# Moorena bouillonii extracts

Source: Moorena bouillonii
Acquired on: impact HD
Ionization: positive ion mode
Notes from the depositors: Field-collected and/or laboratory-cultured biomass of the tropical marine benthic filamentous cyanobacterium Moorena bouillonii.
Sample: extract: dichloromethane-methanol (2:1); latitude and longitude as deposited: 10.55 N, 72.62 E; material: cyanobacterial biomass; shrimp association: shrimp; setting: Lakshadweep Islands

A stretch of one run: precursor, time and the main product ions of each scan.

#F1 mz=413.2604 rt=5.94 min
107.056 1
119.057 1
170.984 11
171.987 1
188.996 18
189.997 1
301.130 58
302.133 10
411.341 3
413.260 100

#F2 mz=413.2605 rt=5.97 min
170.985 14
171.987 1
188.997 32
189.998 4
301.130 71
302.136 11
303.132 2
411.342 2
413.260 100

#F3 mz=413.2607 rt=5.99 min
119.061 1
170.984 10
188.997 23
190.002 2
301.130 56
302.131 11
303.139 2
319.139 2
411.333 2
413.260 100

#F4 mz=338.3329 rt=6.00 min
69.036 38
81.039 31
83.054 79
93.040 49
95.055 70
97.036 45
97.072 97
100.047 43
107.057 54
109.074 49
111.052 60
114.063 45
121.074 69
128.081 33
135.092 100
139.087 43
149.109 58
163.126 47
177.146 31
303.294 41
321.304 33
338.332 60

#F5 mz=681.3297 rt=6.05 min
479.240 16
480.245 5
521.288 7
551.264 5
552.270 4
565.279 11
566.283 4
575.265 8
576.271 7
579.295 19
580.303 100
581.306 41
582.309 9
593.309 4
594.319 36
595.323 14
607.291 15
608.294 7
621.305 6
649.303 17
650.306 8
681.330 76

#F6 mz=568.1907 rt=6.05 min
149.022 14
167.035 11
223.047 40
224.048 8
225.027 26
237.064 100
238.065 24
239.064 10
281.038 25
282.040 8
284.998 29
285.998 8
299.051 87
300.052 22
301.049 12
344.967 8
355.061 57
356.062 20
357.058 12
359.020 12
371.093 9
415.031 9

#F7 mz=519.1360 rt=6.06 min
73.014 6
147.042 15
149.022 36
150.023 7
167.034 34
168.035 5
221.068 6
223.048 5
225.026 13
239.080 9
281.039 31
282.039 9
283.020 11
299.050 100
300.051 26
301.048 14
326.956 9
344.967 22
345.971 8
346.966 5
359.020 12
415.031 9

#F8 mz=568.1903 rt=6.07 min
73.014 8
149.022 12
167.034 12
223.047 43
224.048 11
225.027 30
237.064 100
238.065 25
239.063 13
266.986 9
281.039 27
284.998 35
299.051 100
300.052 30
301.049 12
344.968 10
355.062 59
356.063 22
357.061 12
359.021 13
415.030 9
565.306 16

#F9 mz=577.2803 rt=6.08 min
420.225 2
421.231 6
476.218 8
477.223 3
488.223 2
503.242 53
504.244 18
505.244 4
521.255 2
549.284 100
550.286 38
551.289 8
574.148 8
575.146 12
577.280 39

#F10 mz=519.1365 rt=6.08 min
73.013 7
147.042 12
149.022 28
167.034 40
225.027 18
226.029 7
239.080 9
281.039 27
282.041 8
283.021 13
284.999 6
299.050 100
300.051 28
301.048 20
326.955 11
341.008 5
344.968 36
345.971 12
359.018 13
398.275 8
415.024 8
517.385 9

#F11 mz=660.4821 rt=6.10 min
116.044 12
235.115 6
309.192 13
374.259 83
375.263 20
459.214 4
473.229 13
485.230 3
503.241 4
515.241 5
531.238 31
532.241 3
559.234 13
573.285 100
574.289 6
601.280 15
605.277 9
623.286 8
633.307 3
647.323 70
648.325 3
660.481 9

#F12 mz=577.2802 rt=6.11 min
421.234 7
422.239 2
476.219 9
477.222 4
489.223 2
503.242 49
504.245 20
505.249 4
521.253 3
549.285 100
550.288 39
551.290 7
577.281 37

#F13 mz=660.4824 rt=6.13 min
98.031 3
116.044 14
235.115 8
309.192 14
310.195 3
374.259 100
375.262 25
376.264 3
473.230 6
503.241 3
531.237 14
559.268 12
573.285 38
574.287 2
586.407 4
601.280 6
605.277 5
619.291 4
623.286 5
633.309 5
647.323 28
660.481 14

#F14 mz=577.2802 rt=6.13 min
421.234 7
476.219 8
477.219 3
488.221 3
489.225 3
503.241 56
504.245 18
505.247 5
505.382 2
521.250 3
549.284 100
550.286 41
551.288 7
577.280 37

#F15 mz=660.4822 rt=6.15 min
98.031 3
116.044 14
207.081 4
235.115 9
309.193 14
310.195 3
374.259 100
375.262 25
376.265 3
531.239 4
559.268 22
573.283 8
586.406 4
587.264 4
619.291 7
633.309 7
647.323 6
660.482 11

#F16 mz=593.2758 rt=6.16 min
224.149 6
421.233 4
452.218 3
461.233 3
475.248 3
492.215 2
503.241 90
504.244 36
505.245 7
521.285 4
521.380 3
549.285 36
550.288 15
551.288 2
561.284 7
562.292 4
565.279 8
566.283 3
590.441 2
591.293 3
591.427 2
593.276 100

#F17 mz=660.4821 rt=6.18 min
98.031 3
116.044 12
149.071 2
207.082 10
309.194 14
310.197 2
374.259 100
375.262 23
376.265 3
459.214 2
473.230 2
549.284 3
558.374 6
559.270 41
559.379 2
560.271 2
573.283 2
577.280 3
587.264 8
619.292 19
633.307 6
660.481 13

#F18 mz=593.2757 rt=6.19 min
224.148 8
421.232 3
449.262 2
452.212 3
460.222 2
475.243 3
492.212 4
503.241 98
504.245 41
505.244 9
521.286 4
521.378 5
549.285 42
550.290 17
551.296 2
561.281 13
562.290 5
565.280 7
566.284 2
590.438 3
591.414 2
593.275 100

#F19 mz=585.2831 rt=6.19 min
121.075 2
151.052 1
164.088 1
207.081 1
244.094 1
263.149 1
268.246 1
303.296 1
418.988 1
420.999 1
475.987 2
501.501 2
537.404 2
541.449 1
558.017 6
582.404 3
582.471 1
582.897 2
583.404 3
583.470 2
585.283 100

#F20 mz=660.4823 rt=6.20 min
98.031 3
116.044 12
207.082 11
309.193 15
310.196 2
374.259 100
375.263 25
376.263 3
459.213 3
465.266 2
473.229 3
503.241 2
549.285 7
558.375 4
559.270 67
559.378 2
560.274 4
577.281 6
587.265 16
619.291 43
633.308 6
660.481 13

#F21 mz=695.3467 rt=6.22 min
311.285 24
312.288 5
479.239 7
493.257 6
552.271 5
565.281 7
566.287 6
579.294 9
589.280 5
593.313 16
594.320 100
595.323 39
596.326 8
608.336 22
609.339 10
621.305 11
622.320 5
635.294 5
649.302 8
663.320 11
693.119 36
695.349 66

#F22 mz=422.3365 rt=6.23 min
198.073 51
199.076 7
294.211 2
310.206 100
311.209 26
312.185 4
312.211 2
422.335 31

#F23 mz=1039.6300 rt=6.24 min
224.147 4
225.154 1
262.129 3
300.112 1
376.203 2
410.236 1
446.215 1
474.286 1
503.309 4
504.307 1
563.298 1
564.298 1
585.284 1
616.393 4
617.397 2
687.320 2
688.321 1
1003.654 5
1004.654 3
1005.651 2
1006.665 2
1039.629 100

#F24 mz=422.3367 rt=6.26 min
198.073 56
199.076 10
294.211 3
310.206 100
311.210 25
312.184 4
312.211 2
422.336 35

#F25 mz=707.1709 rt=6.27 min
223.048 7
224.049 3
225.044 4
284.997 4
286.996 3
299.051 7
300.053 4
301.048 5
355.062 10
356.062 9
357.061 15
358.056 4
359.021 5
360.022 3
361.018 6
371.094 3
373.090 4
431.081 5
603.297 7
663.317 9
664.326 4
707.170 100

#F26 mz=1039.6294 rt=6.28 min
224.148 5
225.154 1
262.128 3
263.134 1
376.203 2
410.239 2
412.232 1
446.213 1
474.290 1
503.307 3
504.313 1
616.394 8
617.400 2
618.403 1
634.404 1
646.301 1
1003.651 6
1004.657 3
1005.654 2
1006.652 1
1039.630 100

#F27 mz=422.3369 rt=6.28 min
198.074 52
199.076 8
217.142 3
310.206 100
311.209 25
312.184 5
312.213 4
356.227 3
422.335 28

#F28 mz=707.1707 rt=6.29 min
223.048 8
224.048 4
225.044 3
284.998 5
285.997 4
286.995 3
299.051 6
300.053 4
301.049 7
355.062 12
356.063 9
357.060 15
358.060 4
359.021 5
360.020 3
361.018 8
372.093 3
373.093 3
431.084 3
603.296 5
663.318 8
707.170 100

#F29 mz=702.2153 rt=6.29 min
149.022 8
167.035 10
223.048 44
224.048 8
225.028 20
266.987 8
281.039 13
284.998 30
297.071 10
299.050 45
300.052 11
341.009 11
355.061 100
356.061 36
357.059 20
359.021 40
360.021 15
361.020 9
371.093 23
372.095 10
429.083 24
430.084 10

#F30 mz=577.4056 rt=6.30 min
155.010 5
166.038 60
167.042 5
185.099 5
191.085 33
249.096 100
250.100 15
255.089 9
280.116 5
293.234 6
309.121 16
312.107 7
335.138 47
336.140 8
365.258 13
477.352 6
505.384 15
533.251 11
549.289 6
559.394 7
575.299 12
577.407 33

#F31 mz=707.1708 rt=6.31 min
223.048 7
224.048 3
225.043 4
284.997 5
285.997 2
299.052 6
300.053 3
301.050 6
355.061 12
356.062 9
357.060 13
358.061 4
359.020 5
360.020 3
361.018 6
371.095 2
373.091 4
431.082 3
603.296 3
663.316 7
664.321 2
707.170 100

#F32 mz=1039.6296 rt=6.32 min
164.087 1
224.149 4
225.153 1
262.129 2
263.127 1
376.203 3
410.239 2
446.217 1
474.288 1
503.308 3
504.308 1
616.393 8
617.400 4
634.413 1
646.302 1
701.331 1
738.430 1
1003.652 6
1004.652 3
1005.649 3
1006.651 1
1039.629 100

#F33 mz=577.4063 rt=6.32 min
155.009 6
166.039 60
191.085 28
249.095 100
250.098 12
255.089 10
280.115 6
309.119 17
312.108 6
335.139 23
365.262 5
377.187 8
477.354 14
505.384 12
533.253 9
534.259 5
535.269 39
536.272 13
549.286 6
559.401 10
575.304 10
577.406 28

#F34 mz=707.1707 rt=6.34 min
223.048 7
224.048 4
225.029 3
284.999 5
285.997 4
286.998 4
299.051 7
300.051 6
301.048 7
343.007 3
355.062 12
356.062 10
357.060 17
358.060 5
359.019 7
360.023 3
361.018 6
373.090 4
603.295 4
608.335 3
663.320 6
707.170 100

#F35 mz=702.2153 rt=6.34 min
223.048 42
225.027 22
281.039 15
284.998 37
299.051 48
300.051 17
341.010 14
355.062 100
356.062 35
357.059 21
359.021 53
360.021 19
371.093 23
429.083 23
509.193 12
541.220 22
556.243 30
599.264 12
655.292 16
656.298 57
657.305 64
658.312 23

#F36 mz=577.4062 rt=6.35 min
166.039 11
191.085 5
249.096 25
250.099 3
309.119 3
435.248 4
447.214 4
461.232 4
477.355 6
506.230 3
507.274 9
508.274 5
517.254 2
533.253 4
534.261 6
535.268 100
536.271 37
537.275 8
549.318 3
559.389 2
575.301 5
577.406 6

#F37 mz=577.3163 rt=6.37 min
435.249 2
447.215 2
461.229 2
477.354 1
506.229 2
507.273 6
508.274 2
533.256 1
534.259 2
535.268 59
536.271 22
537.273 5
549.319 3
575.301 1
577.316 100

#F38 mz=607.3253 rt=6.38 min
395.269 8
460.226 5
461.226 9
462.232 5
503.242 47
504.243 16
505.251 4
507.366 4
521.253 8
533.253 7
535.393 17
536.396 5
550.291 4
561.285 100
562.288 41
563.295 14
565.243 19
566.249 4
578.289 4
579.329 5
604.454 4
607.327 100

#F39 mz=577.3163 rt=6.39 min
435.249 2
447.215 3
461.230 2
507.273 7
508.277 3
534.261 2
535.269 62
536.272 23
537.274 5
549.321 3
577.316 100

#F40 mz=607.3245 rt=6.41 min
395.274 5
449.231 5
460.218 5
461.230 11
462.236 4
503.242 36
504.246 15
507.362 6
521.252 7
533.251 6
535.394 13
550.290 4
561.285 97
562.286 40
563.294 12
564.302 4
565.243 18
566.249 5
578.285 5
579.328 4
605.447 4
607.327 100

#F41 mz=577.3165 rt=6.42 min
435.249 3
447.214 3
461.230 2
506.228 2
507.272 7
508.276 3
534.261 3
535.268 68
536.272 27
537.274 5
549.321 3
577.316 100

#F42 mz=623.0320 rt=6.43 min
289.931 5
331.944 9
351.951 6
353.947 4
393.963 18
413.970 13
415.966 10
455.984 15
457.980 5
475.990 17
477.986 30
540.004 78
541.008 9
558.015 25
623.031 100

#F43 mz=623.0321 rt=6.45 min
269.923 4
289.931 5
331.944 9
351.952 6
393.964 18
413.971 10
415.966 10
455.984 15
457.977 5
475.990 15
477.985 29
478.984 4
540.005 80
541.007 8
558.015 26
623.031 100

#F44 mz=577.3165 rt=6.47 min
435.249 3
447.214 3
461.229 2
506.228 1
507.273 8
508.275 3
517.256 2
534.259 3
535.269 70
536.272 27
537.274 5
549.322 3
577.316 100

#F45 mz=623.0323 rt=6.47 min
289.931 5
331.945 9
351.951 7
353.947 3
373.957 4
393.964 18
395.962 4
413.972 12
415.967 12
455.984 15
457.979 4
475.990 19
477.986 31
478.984 3
540.004 82
541.007 9
558.015 26
623.031 100

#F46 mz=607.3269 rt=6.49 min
224.149 3
449.225 4
460.224 7
461.227 9
462.234 3
503.238 7
505.337 3
507.363 8
533.257 5
533.381 6
535.388 5
551.298 3
561.284 100
562.289 39
563.291 8
575.300 4
576.302 3
604.439 3
604.556 4
605.473 4
605.584 4
607.327 55

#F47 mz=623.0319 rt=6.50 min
125.966 4
289.932 6
290.916 4
291.928 4
331.944 11
351.951 8
353.948 4
373.958 4
393.965 21
395.960 4
409.287 5
413.972 14
415.967 12
455.983 19
457.979 6
475.990 20
477.986 34
540.004 91
541.008 11
549.412 5
558.015 30
623.032 100

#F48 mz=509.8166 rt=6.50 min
81.038 5
95.055 5
109.074 6
111.016 12
114.064 88
115.066 9
123.091 7
135.056 5
142.063 100
143.067 5
164.086 57
165.089 6
179.085 6
192.084 20
220.079 11
276.109 6
305.175 5
320.131 23
321.136 8
333.176 5
335.284 5
507.399 7

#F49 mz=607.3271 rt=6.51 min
109.073 3
224.146 3
322.298 5
449.227 3
460.220 4
461.231 10
462.228 5
503.241 6
507.366 7
533.258 6
533.379 4
535.394 4
561.283 100
562.288 37
563.293 7
575.299 6
577.284 6
579.289 3
604.577 6
605.320 3
605.468 10
607.329 50

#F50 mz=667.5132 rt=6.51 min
169.026 10
283.253 20
311.284 16
453.314 29
454.315 13
520.746 12
559.265 11
565.408 18
570.779 23
571.280 13
578.287 14
593.230 10
593.438 100
594.444 34
619.289 10
621.285 12
621.791 13
647.320 10
649.499 12
653.256 14
665.332 15
667.515 65

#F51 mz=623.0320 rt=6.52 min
269.924 4
289.932 7
290.916 5
329.948 4
331.945 11
351.952 8
353.946 5
393.964 22
409.286 7
413.971 14
415.967 11
455.982 18
457.980 6
475.990 19
477.986 33
478.981 4
540.004 94
541.006 10
549.411 9
558.016 32
621.343 4
623.031 100

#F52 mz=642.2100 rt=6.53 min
223.048 22
225.028 13
237.064 70
238.066 19
239.066 7
266.985 8
281.038 14
283.251 12
284.999 36
285.998 7
299.051 39
300.053 8
301.048 7
341.008 11
355.061 100
356.063 34
357.059 19
359.020 21
360.021 8
371.094 17
372.095 6
429.084 9

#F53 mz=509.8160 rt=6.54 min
83.054 4
84.997 4
86.064 6
109.074 4
111.017 40
114.064 70
115.066 5
125.035 6
135.055 9
142.063 100
143.067 10
164.085 59
165.086 6
192.083 18
220.081 14
305.173 7
320.132 17
333.171 4
335.286 11
433.222 4
496.277 5
507.406 4

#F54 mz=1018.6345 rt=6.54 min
111.016 6
121.039 6
164.086 30
274.131 4
335.286 6
344.140 13
457.227 5
552.405 6
556.396 10
584.395 15
585.400 6
586.409 100
587.414 40
588.413 7
665.498 5
666.491 4
697.480 39
698.482 22
699.495 26
700.500 10
888.577 10
889.579 5

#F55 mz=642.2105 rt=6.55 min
73.014 7
223.048 23
225.027 14
237.064 77
238.065 19
239.074 8
266.985 11
281.039 17
283.250 7
284.998 35
285.998 10
299.050 50
300.051 14
301.048 7
341.009 8
355.061 100
356.062 39
357.060 19
359.019 22
360.020 9
371.092 18
429.083 9

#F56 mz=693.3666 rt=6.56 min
309.156 22
311.284 14
503.240 14
549.284 15
559.270 89
560.272 46
561.281 12
563.300 17
573.285 34
574.285 11
577.283 13
578.286 9
587.266 16
593.272 12
607.291 27
608.295 11
633.305 82
634.309 29
647.324 27
648.323 14
649.303 16
693.365 100

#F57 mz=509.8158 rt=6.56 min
95.057 6
97.070 4
109.073 7
111.016 33
114.064 79
121.039 4
125.035 7
142.063 100
143.065 6
164.086 67
165.089 9
179.083 6
192.083 28
220.079 14
248.114 14
276.111 9
305.175 9
320.133 27
335.286 8
344.139 5
496.278 8
507.325 6

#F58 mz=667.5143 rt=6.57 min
268.249 14
283.252 29
311.282 26
453.314 39
454.318 17
495.366 13
509.383 16
534.257 17
534.766 15
559.268 13
565.409 80
566.411 21
570.780 25
571.275 20
593.439 92
594.442 48
621.287 18
621.790 16
647.326 13
649.502 19
665.337 14
667.512 100

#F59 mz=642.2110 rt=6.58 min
73.013 8
167.034 6
223.048 25
225.027 13
237.064 84
238.065 18
239.063 9
266.986 12
281.039 14
284.998 37
285.999 8
299.050 52
300.052 12
301.049 7
341.009 7
355.062 100
356.062 37
357.059 21
359.019 25
360.021 7
371.093 17
429.083 9

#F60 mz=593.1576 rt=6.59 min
73.013 13
149.021 17
167.034 16
221.068 24
224.148 11
225.026 12
239.080 43
240.080 11
266.986 26
281.038 20
284.997 91
285.999 15
286.996 13
299.051 75
300.050 20
301.049 12
344.965 9
355.061 100
356.062 39
357.059 16
400.980 11
418.990 20

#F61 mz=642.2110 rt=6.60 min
73.014 8
167.035 8
223.048 23
225.028 14
237.064 79
238.065 18
239.067 7
266.987 10
281.039 13
284.998 40
285.998 8
299.051 48
300.051 14
301.049 7
341.009 9
355.062 100
356.062 35
357.059 21
359.020 24
360.022 7
371.093 15
429.083 8

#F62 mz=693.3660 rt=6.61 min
309.156 24
311.284 9
473.228 12
503.244 8
531.238 15
549.282 20
559.269 100
560.271 36
561.279 12
573.284 60
574.288 25
575.291 7
577.279 15
578.282 10
587.266 20
588.266 8
593.277 15
633.307 79
634.310 34
647.323 49
648.326 22
693.367 96

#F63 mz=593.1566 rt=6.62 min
73.014 10
147.042 9
149.022 17
167.035 21
221.068 18
224.147 12
225.028 9
239.080 42
240.080 9
266.986 21
281.039 17
284.998 78
285.999 17
299.051 58
300.051 13
303.008 10
344.967 10
355.062 100
356.062 34
357.057 19
400.979 8
418.991 16
